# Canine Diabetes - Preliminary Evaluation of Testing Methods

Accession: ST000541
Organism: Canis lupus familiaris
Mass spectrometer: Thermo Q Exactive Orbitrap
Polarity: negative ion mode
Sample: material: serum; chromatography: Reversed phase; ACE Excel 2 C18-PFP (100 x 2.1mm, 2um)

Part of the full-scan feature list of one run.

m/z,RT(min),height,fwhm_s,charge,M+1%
508.6236,0.71,2.7e5,1,-,-
734.4676,0.71,2.6e5,1,-,-
648.5292,0.71,2.6e5,1,-,-
132.8678,0.71,2.5e5,2,-,-
568.5794,0.71,2.5e5,1,-,-
692.4828,0.71,2.2e5,1,-,-
582.5561,0.71,2.2e5,1,-,-
522.6010,0.71,1.9e5,2,-,-
456.6541,0.71,1.8e5,1,-,-
572.5719,0.71,1.7e5,1,-,-
450.6658,0.71,1.7e5,2,-,-
629.5303,0.71,1.4e5,1,-,-
400.6917,0.71,6.3e5,1,-,-
402.6892,0.71,5.8e5,2,-,-
390.7087,0.71,5.4e5,1,-,-
176.0098,0.71,5.1e5,1,-,-
272.9919,0.71,4.6e5,1,-,-
340.7367,0.71,4.0e5,3,-,-
164.8363,0.71,3.4e5,1,-,-
622.7418,0.71,3.3e5,1,-,-
274.9892,0.71,3.0e5,1,-,-
170.9939,0.71,2.5e5,1,-,-
312.7503,0.71,2.4e5,1,-,-
464.6425,0.71,2.0e5,1,-,-
496.8075,0.71,6.3e5,1,-,-
146.9468,0.71,6.3e5,2,-,-
552.7685,0.71,5.5e5,1,-,-
554.7656,0.71,5.4e5,1,-,-
492.8135,0.71,5.1e5,1,-,-
610.7273,0.71,4.4e5,1,-,-
550.7721,0.71,4.1e5,1,-,-
614.7230,0.71,2.8e5,1,-,-
670.6848,0.71,2.7e5,1,-,-
668.6890,0.71,2.5e5,1,-,-
556.7650,0.71,2.4e5,1,-,-
415.7971,0.71,2.3e5,1,-,-
231.0095,0.71,2.3e5,3,-,-
194.8367,0.71,2.3e5,1,-,-
434.8544,0.72,6.5e5,1,-,-
380.8897,0.72,6.1e5,1,-,-
156.8777,0.72,6.1e5,3,-,-
211.0790,0.72,6.0e5,2,-,-
217.1175,0.72,5.6e5,1,-,-
328.9664,0.72,5.1e5,1,-,-
297.8837,0.72,4.9e5,1,-,-
289.0210,0.72,4.6e5,1,-,-
233.0239,0.72,4.2e5,2,-,-
357.8389,0.72,4.1e5,1,-,-
299.8804,0.72,4.0e5,1,-,-
128.0354,0.72,3.8e5,1,-,-
326.9950,0.72,3.8e5,1,-,-
334.9437,0.72,3.5e5,1,-,-
355.8421,0.72,3.4e5,1,-,-
324.9980,0.72,3.3e5,1,-,-
382.9569,0.72,3.1e5,1,-,-
384.9540,0.72,2.7e5,1,-,-
254.0438,0.72,2.7e5,1,-,-
231.0638,0.72,2.0e5,1,-,-
264.9723,0.72,6.2e5,1,-,-
322.9324,0.72,6.0e5,1,-,-
338.9634,0.72,5.9e5,1,-,-
241.9214,0.72,5.6e5,1,-,-
357.1037,0.72,5.5e5,2,-,-
283.0010,0.72,5.4e5,3,-,-
398.9753,0.72,3.8e5,1,-,-
355.0885,0.72,3.8e5,1,-,-
170.8549,0.72,3.5e5,1,-,-
111.0085,0.72,3.5e5,2,-,-
186.9885,0.72,2.9e5,2,-,-
245.0569,0.72,2.9e5,1,-,-
253.0098,0.72,1.7e5,1,-,-
146.0590,0.72,4.3e5,3,-,-
348.9218,0.72,1.3e5,1,-,-
343.0140,0.73,5.3e5,1,-,-
157.0086,0.73,4.3e5,3,-,-
304.0706,0.73,3.8e5,1,-,-
219.0442,0.73,3.2e5,2,-,-
275.0535,0.73,5.4e5,3,-,-
326.1288,0.73,4.4e5,2,-,-
261.0762,0.73,3.5e5,1,-,-
375.0707,0.73,1.4e5,2,-,-
192.0223,0.73,1.2e5,1,-,-
393.0804,0.73,6.5e5,2,-,-
219.0144,0.73,5.5e5,2,-,-
141.0193,0.73,5.4e5,2,-,-
127.0036,0.73,5.2e5,2,-,-
204.9997,0.73,5.1e5,1,-,-
100.0163,0.73,4.5e5,3,-,-
132.0301,0.73,4.3e5,2,-,-
146.9935,0.73,4.2e5,1,-,-
247.0227,0.73,3.4e5,1,-,-
196.0145,0.73,3.0e5,3,-,-
115.0399,0.73,1.8e5,3,-,-
105.0190,0.73,1.4e5,3,-,-
395.0770,0.73,1.3e5,1,-,-
157.0141,0.74,6.6e5,3,-,-
99.0084,0.74,6.0e5,3,-,-
205.0352,0.74,5.3e5,2,-,-
365.0898,0.74,5.1e5,2,-,-
118.0271,0.74,3.5e5,2,-,-
162.0406,0.74,3.1e5,2,-,-
167.9973,0.74,6.1e5,2,-,-
240.0331,0.74,5.3e5,2,-,-
160.0380,0.74,4.5e5,3,-,-
220.0364,0.74,3.7e5,2,-,-
357.0598,0.74,3.0e5,2,-,-
250.9928,0.74,1.5e5,2,-,-
187.0375,0.74,4.8e5,2,-,-
150.0229,0.74,4.2e5,2,-,-
160.0321,0.74,1.4e5,3,-,-
410.0984,0.74,5.8e5,2,-,-
547.1694,0.74,5.1e5,2,-,-
166.0438,0.74,4.0e5,3,-,-
409.0799,0.74,3.5e5,1,-,-
217.3610,0.74,3.3e5,3,-,-
554.1588,0.74,3.2e5,1,-,-
447.0993,0.74,2.7e5,1,-,-
305.0542,0.74,2.3e5,2,-,-
84.9507,0.74,1.5e5,2,-,-
363.0754,0.74,1.0e5,1,-,-
245.0428,0.75,6.1e5,6,-,-
185.0032,0.75,2.5e5,2,-,-
112.8960,0.75,1.0e5,1,-,-
122.9758,0.75,6.6e5,3,-,-
381.0844,0.75,5.1e5,2,-,-
216.6932,0.75,3.4e5,1,-,-
403.0818,0.75,3.2e5,2,-,-
350.0307,0.75,2.1e5,2,-,-
126.9872,0.75,6.3e5,3,-,-
217.1115,0.75,5.3e5,1,-,-
152.9957,0.75,4.9e5,3,-,-
256.9661,0.75,4.8e5,2,-,-
382.1039,0.75,4.2e5,2,-,-
447.0320,0.75,3.9e5,1,-,-
449.0301,0.75,3.8e5,2,-,-
215.3695,0.75,3.4e5,1,-,-
94.9804,0.75,3.3e5,3,-,-
173.0676,0.75,2.1e5,2,-,-
275.0218,0.76,5.3e5,1,-,-
242.0518,0.76,4.8e5,2,-,-
351.0738,0.76,4.4e5,2,-,-
262.9847,0.76,4.2e5,2,-,-
205.0835,0.76,3.8e5,1,-,-
457.1012,0.76,3.0e5,1,-,-
157.0271,0.76,3.0e5,2,-,-
313.0417,0.76,2.3e5,2,-,-
79.9564,0.76,1.8e5,4,-,-
130.0510,0.76,7.7e4,1,-,-
131.9985,0.76,6.5e5,2,-,-
352.0937,0.76,4.1e5,2,-,-
81.9777,0.76,2.2e5,1,-,-
84.0087,0.76,1.7e5,20,-,-
275.0921,0.76,1.6e5,1,-,-
138.9707,0.76,6.5e5,2,-,-
156.8953,0.76,4.8e5,3,-,-
204.9794,0.76,4.6e5,2,-,-
146.8667,0.76,2.4e5,2,-,-
339.0735,0.76,2.2e5,2,-,-
225.9863,0.76,1.7e5,2,-,-
288.0525,0.76,1.7e5,1,-,-
299.0700,0.76,1.6e5,1,-,-
503.1419,0.76,1.5e5,1,-,-
204.0040,0.77,4.2e5,2,-,-
302.0057,0.77,3.0e5,1,-,-
170.9967,0.77,2.2e5,3,-,-
187.1199,0.77,1.9e5,2,-,-
182.9502,0.77,1.9e5,1,-,-
140.9861,0.77,1.8e5,3,-,-
252.0658,0.77,1.7e5,2,-,-
352.0277,0.77,1.6e5,1,-,-
222.7650,0.77,1.4e5,2,-,-
126.9223,0.77,4.9e5,4,-,-
297.0734,0.77,3.9e5,1,-,-
166.0178,0.77,3.0e5,2,-,-
300.0087,0.77,2.9e5,2,-,-
309.0635,0.77,2.8e5,2,-,-
144.8695,0.77,2.3e5,3,-,-
171.0413,0.77,1.9e5,2,-,-
263.0192,0.77,1.5e5,2,-,-
247.0404,0.77,1.3e5,2,-,-
114.9842,0.77,1.3e5,2,-,-
250.0937,0.77,1.2e5,2,-,-
265.0742,0.77,1.2e5,1,-,-
166.0346,0.77,4.0e5,2,-,-
258.0557,0.77,3.5e5,4,-,-
187.0189,0.77,3.0e5,2,-,-
321.0627,0.77,2.2e5,2,-,-
343.0899,0.77,1.8e5,2,-,-
223.9942,0.77,1.7e5,2,-,-
335.0232,0.77,1.6e5,2,-,-
206.0015,0.77,1.3e5,2,-,-
117.0363,0.77,1.1e5,1,-,-
292.0029,0.78,5.2e5,2,-,-
175.0851,0.78,4.6e5,2,-,-
293.0681,0.78,3.4e5,1,-,-
218.0781,0.78,3.0e5,2,-,-
234.0662,0.78,2.5e5,1,-,-
270.0550,0.78,2.1e5,2,-,-
178.8154,0.78,1.6e5,3,-,-
354.1513,0.78,1.3e5,2,-,-
349.9618,0.78,1.2e5,2,-,-
143.0462,0.78,1.2e5,1,-,-
181.0605,0.78,1.1e5,6,-,-
394.1161,0.78,1.1e5,2,-,-
139.0070,0.78,5.9e5,3,-,-
216.9539,0.78,5.1e5,2,-,-
307.1150,0.78,4.1e5,3,-,-
172.0729,0.78,3.8e5,2,-,-
371.1655,0.78,2.5e5,1,-,-
287.9914,0.78,2.3e5,1,-,-
429.1251,0.78,2.2e5,1,-,-
116.0464,0.78,2.0e5,2,-,-
285.9937,0.78,1.9e5,1,-,-
244.0405,0.78,1.5e5,2,-,-
307.0474,0.78,1.5e5,1,-,-
175.0472,0.78,1.3e5,3,-,-
310.1256,0.78,1.2e5,1,-,-
350.0903,0.78,1.2e5,1,-,-
279.9553,0.78,1.1e5,1,-,-
272.0548,0.78,1.1e5,2,-,-
244.0268,0.78,1.0e5,1,-,-
221.9508,0.78,1.0e5,2,-,-
176.8170,0.78,8.6e4,2,-,-
308.9995,0.78,8.6e4,1,-,-
349.1836,0.78,4.5e5,2,1,17
221.9973,0.78,4.1e5,2,-,-
294.0367,0.78,2.2e5,1,-,-
346.0907,0.78,2.0e5,2,-,-
344.0239,0.78,1.6e5,2,-,-
347.9638,0.78,1.3e5,2,-,-
280.1036,0.78,1.1e5,3,-,-
294.0175,0.78,1.1e5,1,-,-
78.9855,0.78,1.0e5,2,-,-
243.7549,0.78,8.2e4,1,-,-
250.9468,0.78,7.5e4,1,-,-
333.0591,0.79,5.7e5,3,1,12
164.8360,0.79,5.6e5,3,-,-
242.0424,0.79,3.8e5,3,-,-
193.8156,0.79,2.6e5,2,-,-
342.1039,0.79,2.2e5,2,-,-
241.7578,0.79,1.7e5,1,-,-
275.9962,0.79,1.6e5,1,-,-
366.0572,0.79,1.4e5,2,-,-
248.0211,0.79,1.3e5,1,-,-
258.9235,0.79,1.0e5,2,-,-
313.0228,0.79,9.2e4,2,-,-
148.9437,0.79,6.2e5,4,-,-
286.0660,0.79,4.8e5,2,-,-
154.9189,0.79,3.6e5,6,-,-
204.9052,0.79,1.3e5,3,-,-
283.9881,0.79,1.1e5,2,-,-
206.9024,0.79,1.1e5,2,-,-
202.0831,0.79,9.2e4,2,-,-
310.9280,0.79,8.1e4,1,-,-
116.0352,0.79,7.6e4,5,-,-
225.0253,0.79,6.1e5,3,-,-
271.0674,0.79,3.5e5,2,-,-
196.0285,0.79,3.0e5,3,-,-
74.9613,0.79,1.9e5,4,-,-
253.0491,0.79,1.5e5,2,-,-
274.9511,0.79,1.3e5,2,-,-
272.0670,0.79,8.4e4,1,-,-
118.9113,0.79,7.7e4,1,-,-
196.8426,0.79,7.5e4,1,-,-
238.9606,0.80,5.2e5,2,-,-
236.9623,0.80,5.0e5,2,-,-
247.0071,0.80,2.5e5,3,-,-
149.0092,0.80,2.4e5,5,-,-
88.9650,0.80,1.9e5,3,-,-
250.9715,0.80,1.5e5,2,-,-
355.0879,0.80,1.5e5,6,-,-
332.1324,0.80,1.5e5,2,-,-
272.9535,0.80,1.4e5,2,-,-
283.1048,0.80,1.3e5,2,-,-
158.8467,0.80,1.2e5,2,-,-
198.8085,0.80,1.0e5,1,-,-
260.1254,0.80,9.5e4,1,-,-
118.9519,0.80,9.2e4,2,-,-
237.0840,0.80,8.2e4,2,-,-
136.8629,0.80,8.0e4,2,-,-
277.0512,0.80,7.7e4,1,-,-
266.9811,0.80,4.6e5,2,-,-
188.0314,0.80,4.3e5,2,-,-
293.0743,0.80,2.7e5,1,-,-
166.0286,0.80,2.5e5,2,-,-
155.0214,0.80,2.5e5,2,-,-
351.0573,0.80,2.4e5,2,-,-
112.0153,0.80,2.2e5,3,-,-
102.0558,0.80,2.0e5,3,-,-
134.0127,0.80,1.8e5,2,-,-
368.0511,0.80,1.5e5,2,-,-
431.1038,0.80,1.5e5,2,-,-
252.9689,0.80,1.4e5,1,-,-
194.0100,0.80,1.2e5,2,-,-
255.0034,0.80,1.1e5,2,-,-
585.2151,0.80,9.3e4,1,-,-
260.0885,0.80,7.4e4,2,-,-
296.0618,0.80,3.0e5,2,-,-
156.0294,0.80,2.8e5,2,-,-
119.9471,0.80,1.6e5,3,-,-
468.1358,0.80,1.4e5,1,-,-
398.0935,0.80,1.3e5,3,-,-
485.1304,0.80,1.3e5,1,-,-
154.9283,0.80,1.2e5,3,-,-
213.9849,0.80,1.1e5,3,-,-
370.0482,0.80,9.9e4,1,-,-
353.0543,0.80,9.7e4,1,-,-
487.1280,0.80,9.3e4,1,-,-
148.0252,0.80,8.3e4,4,-,-
178.9834,0.80,6.7e5,4,-,-
97.0040,0.80,6.1e5,5,-,-
702.2933,0.80,1.4e5,2,1,45
544.2506,0.80,8.6e4,1,-,-
76.9584,0.80,7.6e4,4,-,-
140.0101,0.81,4.0e5,3,-,-
214.0389,0.81,1.8e5,3,-,-
216.9922,0.81,1.6e5,2,-,-
175.0721,0.81,1.5e5,3,-,-
155.0487,0.81,9.2e4,2,-,-
125.0245,0.81,8.8e4,5,-,-
255.0143,0.81,8.3e4,2,-,-
134.8655,0.81,2.1e5,11,-,-
315.0793,0.81,1.1e5,2,-,-
82.9537,0.82,5.8e5,4,-,-
228.0643,0.82,2.2e5,2,-,-
186.0714,0.82,1.6e5,2,-,-
178.0397,0.82,1.1e5,1,-,-
387.0402,0.82,1.1e5,2,-,-
296.1130,0.82,1.1e5,2,-,-
163.0807,0.82,9.2e4,2,-,-
202.9693,0.82,8.9e4,11,-,-
180.8996,0.82,7.8e4,2,-,-
300.0385,0.82,2.4e5,6,-,-
310.1149,0.82,1.2e5,1,-,-
632.2034,0.82,9.6e4,3,-,-
184.0745,0.82,4.4e5,2,-,-
194.1032,0.82,4.3e5,2,1,5
201.9683,0.82,1.9e5,25,-,-
310.0777,0.82,1.5e5,3,-,-
235.0096,0.83,4.1e5,4,-,-
189.0880,0.83,2.6e5,2,-,-
253.0200,0.83,2.4e5,4,-,-
370.0705,0.83,8.9e4,7,-,-
168.0335,0.83,8.4e4,2,-,-
338.0775,0.83,7.9e4,1,-,-
75.0081,0.83,5.6e5,1,-,-
216.0100,0.83,1.6e5,2,-,-
152.9863,0.83,1.3e5,3,-,-
437.0182,0.83,1.1e5,2,-,-
189.9889,0.83,1.1e5,2,-,-
168.9346,0.83,1.0e5,2,-,-
84.9507,0.84,1.8e5,4,-,-
131.0099,0.84,1.6e5,3,-,-
387.0780,0.84,1.3e5,4,-,-
176.0201,0.84,1.0e5,3,-,-
326.9627,0.84,9.6e4,3,-,-
162.9772,0.84,9.5e4,2,-,-
369.0672,0.84,6.4e5,7,-,-
273.1203,0.84,2.9e5,2,1,8
237.9923,0.84,1.5e5,2,-,-
286.9552,0.84,1.2e5,3,-,-
165.0764,0.84,8.8e4,3,-,-
114.0196,0.84,4.3e5,4,-,-
318.9917,0.84,3.9e5,3,1,12
304.9816,0.84,2.1e5,4,-,-
215.0146,0.84,2.0e5,3,-,-
340.9736,0.84,1.9e5,3,-,-
166.9244,0.84,1.3e5,8,-,-
210.0077,0.84,1.2e5,3,-,-
290.9668,0.84,8.9e4,3,-,-
329.0726,0.85,1.5e5,2,-,-
263.9814,0.85,1.2e5,2,-,-
158.0458,0.85,1.1e5,2,-,-
128.0467,0.85,8.5e4,2,-,-
252.9070,0.85,8.1e4,4,-,-
236.9709,0.85,7.5e4,2,-,-
211.0281,0.85,4.7e5,2,1,8
203.0673,0.85,2.6e5,3,-,-
171.0429,0.85,2.6e5,2,-,-
239.0409,0.85,2.3e5,3,-,-
181.0716,0.85,2.3e5,3,-,-
87.0032,0.85,1.1e5,2,-,-
296.0985,0.85,1.1e5,2,-,-
334.9564,0.85,1.0e5,4,-,-
239.0770,0.85,8.9e4,2,-,-
249.9571,0.85,8.3e4,3,-,-
110.0247,0.85,7.4e4,25,-,-
164.9271,0.85,3.9e5,10,-,-
204.0987,0.85,1.4e5,2,-,-
173.0399,0.85,9.0e4,2,-,-
299.0295,0.85,8.4e4,2,-,-
163.0614,0.85,8.0e4,6,-,-
92.0251,0.85,7.4e4,25,-,-
114.0560,0.86,1.5e5,3,-,-
345.0605,0.86,1.3e5,2,-,-
89.0749,0.86,7.7e4,4,-,-
323.0730,0.86,5.9e5,2,1,11
182.0129,0.86,3.0e5,2,-,-
143.0462,0.86,1.1e5,3,-,-
271.0088,0.86,1.0e5,2,-,-
